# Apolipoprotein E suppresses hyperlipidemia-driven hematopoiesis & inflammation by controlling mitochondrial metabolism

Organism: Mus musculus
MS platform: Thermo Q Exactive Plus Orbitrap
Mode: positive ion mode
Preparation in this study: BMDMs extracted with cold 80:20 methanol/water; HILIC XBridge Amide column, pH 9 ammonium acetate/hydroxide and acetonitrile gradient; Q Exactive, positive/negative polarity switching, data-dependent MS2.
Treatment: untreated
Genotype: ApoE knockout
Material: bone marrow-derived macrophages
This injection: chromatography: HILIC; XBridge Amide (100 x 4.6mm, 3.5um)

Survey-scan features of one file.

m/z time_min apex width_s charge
710.444 5.81 7.9e4 8 -
669.922 5.81 7.6e4 14 -
703.065 5.81 7.5e4 10 -
724.898 5.81 7.5e4 8 -
686.557 5.81 7.1e4 8 -
708.444 5.81 7.0e4 10 -
736.211 5.81 6.6e4 17 -
651.745 5.81 6.1e4 8 -
636.902 5.81 5.9e4 8 -
676.201 5.81 5.2e4 8 -
667.320 5.84 3.3e5 12 -
654.113 5.84 3.1e5 8 -
649.911 5.84 2.8e5 8 -
675.980 5.84 2.8e5 10 -
645.407 5.84 2.8e5 10 1
662.818 5.84 2.7e5 8 -
671.722 5.84 2.6e5 7 -
645.207 5.84 2.5e5 7 -
690.433 5.84 2.5e5 10 3
680.529 5.84 2.5e5 10 -
658.516 5.84 2.4e5 12 -
649.709 5.84 2.4e5 12 -
662.918 5.84 2.3e5 14 -
667.422 5.84 2.3e5 8 -
658.415 5.84 2.3e5 8 2
695.436 5.84 2.3e5 10 -
636.402 5.84 2.2e5 8 3
645.308 5.84 2.1e5 8 -
663.018 5.84 2.1e5 8 -
658.616 5.84 2.1e5 10 -
636.501 5.84 2.0e5 7 -
645.508 5.84 2.0e5 7 -
641.106 5.84 2.0e5 10 -
654.213 5.84 1.9e5 12 -
663.118 5.84 1.9e5 8 -
671.623 5.84 1.8e5 10 2
654.414 5.84 1.8e5 8 -
658.715 5.84 1.7e5 7 -
680.626 5.84 1.7e5 8 -
667.522 5.84 1.6e5 8 -
